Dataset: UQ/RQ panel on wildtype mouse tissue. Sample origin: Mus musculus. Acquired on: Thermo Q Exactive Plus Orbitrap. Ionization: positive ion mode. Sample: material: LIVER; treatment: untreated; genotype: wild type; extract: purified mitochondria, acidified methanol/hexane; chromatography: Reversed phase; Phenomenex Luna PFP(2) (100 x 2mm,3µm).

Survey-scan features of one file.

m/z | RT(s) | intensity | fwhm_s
920.361 | 585 | 7.0e4 | 3
826.919 | 585 | 5.9e4 | 2
821.442 | 585 | 1.9e6 | 4
857.417 | 585 | 8.3e5 | 8
859.428 | 585 | 7.0e5 | 6
793.984 | 585 | 3.6e5 | 3
824.446 | 585 | 2.3e5 | 4
838.932 | 585 | 1.6e5 | 3
745.559 | 585 | 1.1e5 | 9
852.434 | 585 | 9.6e4 | 3
796.436 | 585 | 8.4e4 | 1
851.451 | 585 | 5.9e4 | 4
887.426 | 585 | 5.9e4 | 3
820.941 | 585 | 2.0e5 | 3
928.768 | 585 | 1.5e5 | 6
847.454 | 585 | 1.3e5 | 4
922.361 | 585 | 8.6e4 | 3
929.758 | 585 | 8.0e4 | 5
954.773 | 585 | 7.0e4 | 6
835.448 | 585 | 6.5e4 | 2
820.443 | 585 | 1.4e6 | 4
792.981 | 585 | 7.4e5 | 3
776.524 | 585 | 1.8e5 | 6
780.559 | 585 | 1.3e5 | 1
771.577 | 585 | 1.0e5 | 6
753.526 | 585 | 7.7e4 | 6
905.435 | 585 | 7.7e4 | 2
768.551 | 586 | 5.3e5 | 10
867.443 | 586 | 1.7e5 | 4
883.424 | 586 | 1.4e5 | 5
849.465 | 586 | 1.4e5 | 4
811.953 | 586 | 1.2e5 | 3
716.518 | 586 | 8.9e4 | 7
881.435 | 586 | 8.0e4 | 2
850.458 | 586 | 7.3e4 | 3
780.978 | 586 | 6.8e4 | 4
889.421 | 586 | 6.5e4 | 4
811.460 | 586 | 5.8e4 | 3
805.992 | 586 | 1.3e5 | 3
872.711 | 586 | 7.5e4 | 6
830.951 | 586 | 5.9e4 | 3
878.426 | 586 | 5.8e4 | 2
714.507 | 586 | 7.2e5 | 8
770.571 | 586 | 2.6e5 | 9
744.556 | 586 | 2.4e5 | 9
782.573 | 586 | 1.8e5 | 8
810.601 | 586 | 1.8e5 | 4
752.526 | 586 | 1.7e5 | 6
776.008 | 586 | 1.1e5 | 3
760.593 | 586 | 7.2e4 | 5
722.514 | 586 | 8.3e4 | 6
781.572 | 586 | 7.5e4 | 6
784.488 | 586 | 2.0e5 | 4
760.440 | 586 | 1.0e5 | 4
784.994 | 586 | 9.0e4 | 3
764.293 | 586 | 2.0e5 | 8
764.523 | 586 | 3.7e7 | 13
623.502 | 586 | 2.2e6 | 12
715.511 | 586 | 3.0e5 | 8
764.814 | 586 | 2.5e5 | 11
846.458 | 586 | 1.2e5 | 4
819.936 | 586 | 9.6e4 | 4
830.433 | 586 | 6.7e4 | 3
905.453 | 586 | 6.3e4 | 3
783.485 | 586 | 3.7e5 | 3
802.471 | 586 | 2.6e5 | 14
759.428 | 586 | 2.2e5 | 4
848.462 | 586 | 2.0e5 | 5
764.748 | 586 | 1.9e5 | 15
796.998 | 586 | 8.0e4 | 2
785.491 | 586 | 7.0e4 | 3
764.897 | 587 | 9.0e4 | 11
804.480 | 587 | 1.2e5 | 9
916.456 | 587 | 1.0e5 | 4
775.514 | 587 | 8.2e4 | 4
766.528 | 587 | 4.7e6 | 14
791.980 | 587 | 3.8e5 | 7
764.233 | 587 | 2.3e5 | 11
818.439 | 587 | 2.8e5 | 14
864.444 | 587 | 2.3e5 | 15
765.751 | 587 | 8.5e4 | 2
917.469 | 587 | 6.4e4 | 2
828.440 | 587 | 6.2e4 | 2
810.609 | 587 | 1.3e5 | 7
765.234 | 587 | 1.1e5 | 10
837.934 | 588 | 8.2e4 | 5
838.432 | 588 | 1.5e5 | 7
985.278 | 588 | 6.7e4 | 5
949.300 | 588 | 9.0e4 | 4
948.305 | 588 | 8.4e4 | 5
862.422 | 588 | 6.7e4 | 4
879.392 | 589 | 7.6e4 | 10
793.538 | 589 | 9.3e4 | 1
775.391 | 589 | 5.9e4 | 10
862.433 | 589 | 5.9e4 | 2
984.290 | 589 | 7.0e4 | 4
852.414 | 590 | 1.1e5 | 8
854.417 | 590 | 1.5e6 | 7
946.309 | 590 | 1.1e5 | 7
878.399 | 590 | 9.3e4 | 13
880.428 | 590 | 2.1e5 | 9
982.287 | 590 | 1.1e5 | 5
980.279 | 590 | 8.6e4 | 5
765.296 | 590 | 6.6e4 | 2
944.311 | 591 | 9.4e4 | 6
830.415 | 591 | 6.7e4 | 11
882.425 | 591 | 1.1e5 | 12
913.459 | 592 | 6.8e4 | 13
876.400 | 592 | 1.3e5 | 12
877.404 | 593 | 7.7e4 | 12
650.521 | 596 | 9.3e4 | 40
765.232 | 596 | 6.5e4 | 2
859.432 | 597 | 1.4e5 | 4
649.518 | 598 | 1.9e5 | 41
876.558 | 599 | 1.0e5 | 9
859.542 | 600 | 8.5e4 | 8
886.424 | 601 | 1.0e5 | 7
866.445 | 601 | 1.4e5 | 3
834.498 | 601 | 3.0e5 | 3
881.519 | 601 | 1.8e5 | 4
945.465 | 601 | 7.4e4 | 2
786.503 | 602 | 3.2e6 | 5
808.483 | 602 | 1.2e6 | 3
812.518 | 602 | 8.0e5 | 5
876.456 | 602 | 2.3e5 | 2
903.493 | 602 | 8.9e4 | 3
852.470 | 602 | 6.3e4 | 2
762.505 | 602 | 6.5e5 | 7
944.463 | 602 | 1.4e5 | 2
784.483 | 602 | 2.2e5 | 3
828.555 | 602 | 5.9e4 | 3
877.563 | 603 | 6.8e4 | 1
824.459 | 604 | 1.6e5 | 3
877.576 | 604 | 7.4e4 | 1
802.475 | 604 | 4.6e5 | 3
828.489 | 604 | 1.3e5 | 3
778.468 | 604 | 1.1e5 | 3
764.293 | 606 | 8.0e4 | 6
790.537 | 607 | 3.9e6 | 48
764.293 | 610 | 6.4e4 | 1
764.294 | 612 | 6.1e4 | 5
600.507 | 618 | 2.0e5 | 47
740.523 | 620 | 7.4e6 | 43
690.507 | 621 | 2.2e5 | 40
691.510 | 622 | 9.4e4 | 39
749.531 | 635 | 1.1e5 | 52
808.598 | 642 | 6.2e4 | 3
808.593 | 652 | 7.2e4 | 12
808.576 | 656 | 6.8e4 | 3
820.446 | 656 | 1.1e5 | 10
796.442 | 657 | 1.0e5 | 8
822.453 | 657 | 1.9e5 | 9
772.442 | 657 | 9.6e4 | 9
798.445 | 657 | 8.9e4 | 9
797.443 | 658 | 8.1e4 | 11
773.440 | 658 | 7.6e4 | 10
804.473 | 669 | 5.9e4 | 2
